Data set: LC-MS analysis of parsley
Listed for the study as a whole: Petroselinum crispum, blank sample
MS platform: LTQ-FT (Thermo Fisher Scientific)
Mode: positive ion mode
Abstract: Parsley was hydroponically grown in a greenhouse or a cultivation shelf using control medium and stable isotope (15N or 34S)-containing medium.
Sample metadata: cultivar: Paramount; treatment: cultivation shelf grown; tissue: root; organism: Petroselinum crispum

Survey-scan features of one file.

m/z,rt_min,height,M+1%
490.6096,9.89,5.2e4,113
243.9960,9.89,4.9e4,-
511.9368,9.89,4.2e4,-
738.8966,9.89,3.9e4,-
516.8487,9.89,3.8e4,-
726.8643,9.89,3.2e4,-
538.9354,9.92,1.1e5,-
709.9049,9.92,7.1e4,-
840.1417,9.92,7.1e4,-
524.9029,9.92,4.0e4,-
710.2362,9.92,3.4e4,-
638.9166,9.92,3.0e4,-
494.9405,9.92,2.9e4,-
1348.9171,9.95,9.0e4,-
560.7578,9.95,8.1e4,-
610.8888,9.95,8.0e4,-
1343.8771,9.95,7.5e4,-
595.9245,9.95,6.8e4,-
400.9385,9.95,6.3e4,-
567.9276,9.95,6.1e4,-
960.9585,9.95,5.1e4,-
653.9135,9.95,4.6e4,-
668.4106,9.95,4.1e4,-
559.8847,9.95,4.0e4,-
526.9011,9.95,3.6e4,-
567.4287,9.95,3.3e4,-
169.0452,9.98,6.0e4,-
327.9848,9.98,5.9e4,-
672.9103,9.98,5.8e4,-
451.9495,9.98,5.7e4,-
623.9194,9.98,5.3e4,-
458.9644,9.98,4.1e4,-
280.9927,9.98,3.7e4,-
754.8614,9.98,3.6e4,-
452.9493,9.98,3.4e4,-
368.5829,10.01,7.7e4,-
565.9299,10.01,6.6e4,-
562.5127,10.01,5.9e4,-
425.2860,10.01,5.7e4,-
596.9226,10.01,4.9e4,-
517.3445,10.01,4.8e4,-
630.4350,10.01,4.7e4,120
682.9084,10.01,4.7e4,-
492.9756,10.01,3.6e4,-
522.9897,10.01,3.6e4,-
458.4650,10.01,3.3e4,-
304.9685,10.01,3.1e4,-
563.8361,10.04,1.1e5,-
674.4836,10.04,8.8e4,-
751.7742,10.04,8.2e4,-
841.1247,10.04,7.7e4,-
151.0346,10.04,7.5e4,-
611.6037,10.04,6.7e4,-
425.2795,10.04,6.5e4,-
242.9991,10.04,5.6e4,-
378.9954,10.04,5.5e4,-
642.8776,10.04,5.4e4,-
568.9271,10.04,5.1e4,-
680.9096,10.04,4.6e4,-
697.8762,10.04,4.2e4,-
269.0104,10.04,3.5e4,-
562.9400,10.04,3.5e4,-
243.9971,10.07,1.3e5,-
1125.8737,10.07,1.3e5,-
846.0734,10.07,1.1e5,-
610.5653,10.07,1.1e5,-
483.7235,10.07,9.6e4,-
481.7787,10.07,9.4e4,-
520.7165,10.07,9.3e4,-
395.9598,10.07,9.1e4,-
966.1233,10.07,9.0e4,-
615.7945,10.07,8.6e4,-
460.7319,10.07,8.5e4,-
197.0399,10.07,8.4e4,-
483.0735,10.07,8.2e4,-
425.2909,10.07,7.7e4,-
584.8907,10.07,7.4e4,52
552.9306,10.07,5.6e4,-
280.9928,10.07,5.6e4,-
491.6081,10.07,5.2e4,-
527.0717,10.07,5.0e4,-
747.8646,10.07,4.9e4,-
750.9888,10.07,4.8e4,-
609.5302,10.07,4.7e4,-
449.9423,10.07,4.7e4,-
631.4363,10.07,4.2e4,-
481.9431,10.07,4.1e4,-
468.9129,10.07,3.1e4,-
518.8377,10.09,1.3e5,-
218.9836,10.09,9.5e4,-
612.8856,10.09,8.7e4,-
400.9382,10.09,8.3e4,-
564.7217,10.09,8.0e4,-
450.5062,10.09,7.9e4,-
1129.4103,10.09,7.3e4,-
566.9287,10.09,7.2e4,-
671.9622,10.09,7.2e4,-
309.9743,10.09,7.2e4,-
517.5927,10.09,5.4e4,-
1118.8656,10.09,5.4e4,-
